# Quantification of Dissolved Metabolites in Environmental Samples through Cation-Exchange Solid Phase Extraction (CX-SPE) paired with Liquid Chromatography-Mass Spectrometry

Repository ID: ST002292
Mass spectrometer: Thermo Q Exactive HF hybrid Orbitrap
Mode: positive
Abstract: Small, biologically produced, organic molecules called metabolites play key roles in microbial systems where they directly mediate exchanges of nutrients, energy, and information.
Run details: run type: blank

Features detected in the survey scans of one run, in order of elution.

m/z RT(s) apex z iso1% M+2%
209.013 310 2.3e4 - - -
158.081 310 2.3e4 - - -
215.103 310 2.1e4 - - -
256.264 310 2.1e4 - - -
154.086 310 2.0e4 - - -
281.150 310 2.0e4 - - -
234.185 310 1.9e4 - - -
166.080 310 1.8e4 - - -
149.060 310 1.6e4 - - -
452.321 310 1.6e4 - - -
261.160 310 1.5e4 - - -
533.350 311 2.9e4 - - -
302.223 311 2.0e4 - - -
198.112 311 1.9e4 - - -
124.112 311 1.7e4 - - -
406.056 312 1.9e4 - - -
412.992 312 1.9e4 - - -
158.118 312 1.5e4 - - -
147.055 313 2.4e4 - - -
217.107 314 1.9e4 - - -
140.071 314 1.8e4 - - -
181.102 315 6.8e4 - - -
166.086 315 4.1e4 - - -
134.090 315 2.7e4 - - -
464.993 315 2.0e4 - - -
117.103 315 2.0e4 - - -
164.107 315 1.9e4 - - -
250.941 315 1.8e4 - - -
105.074 315 1.4e4 - - -
371.327 316 2.2e4 - - -
410.374 316 2.2e4 - - -
141.113 316 1.8e4 - - -
443.032 316 1.6e4 - - -
369.135 316 1.4e4 - - -
151.092 317 3.3e4 - - -
308.197 317 2.1e4 - - -
153.066 317 1.6e4 - - -
180.113 318 1.8e4 - - -
152.118 318 1.8e4 - - -
422.203 318 1.7e4 - - -
316.321 318 1.7e4 - - -
213.094 319 1.1e5 - - -
94.053 319 1.9e4 - - -
288.144 319 1.9e4 - - -
388.211 319 1.7e4 - - -
695.145 319 1.6e4 - - -
127.125 320 2.8e4 - - -
358.163 320 2.1e4 - - -
381.110 320 1.7e4 - - -
370.234 320 1.7e4 - - -
288.207 320 1.7e4 - - -
89.060 320 1.6e4 - - -
369.101 321 2.1e4 - - -
67.030 321 2.1e4 - - -
163.087 321 1.7e4 - - -
506.040 322 2.4e4 - - -
100.040 322 2.2e4 - - -
128.131 323 1.2e5 - - -
410.183 323 1.9e4 - - -
198.112 323 1.8e4 - - -
384.978 323 1.7e4 - - -
88.022 323 1.5e4 - - -
416.373 323 1.4e4 - - -
82.946 323 2.2e4 - - -
131.082 323 1.7e4 - - -
144.102 324 2.0e4 - - -
161.096 324 1.8e4 - - -
181.033 325 2.1e4 - - -
255.207 325 2.1e4 - - -
209.129 325 1.9e4 - - -
273.254 325 1.8e4 - - -
432.388 325 1.6e4 - - -
416.021 326 3.0e4 - - -
318.300 326 2.2e4 - - -
194.129 326 2.0e4 - - -
150.091 326 1.8e4 - - -
289.176 326 1.7e4 - - -
220.169 326 1.6e4 - - -
452.322 326 1.6e4 - - -
352.260 326 1.4e4 - - -
235.913 329 2.0e4 - - -
397.398 329 2.0e4 - - -
315.218 329 1.9e4 - - -
179.064 329 1.8e4 - - -
461.273 329 1.6e4 - - -
105.045 330 1.2e5 - - -
126.078 330 2.7e4 - - -
216.066 330 1.9e4 - - -
140.071 330 1.7e4 - - -
113.084 330 1.5e4 - - -
213.160 331 2.2e4 - - -
167.118 331 2.2e4 - - -
540.535 331 2.2e4 - - -
406.057 331 1.9e4 - - -
143.154 331 1.9e4 - - -
240.233 331 1.9e4 - - -
134.097 331 1.7e4 - - -
217.107 331 1.6e4 - - -
101.108 331 1.6e4 - - -
385.197 331 1.4e4 - - -
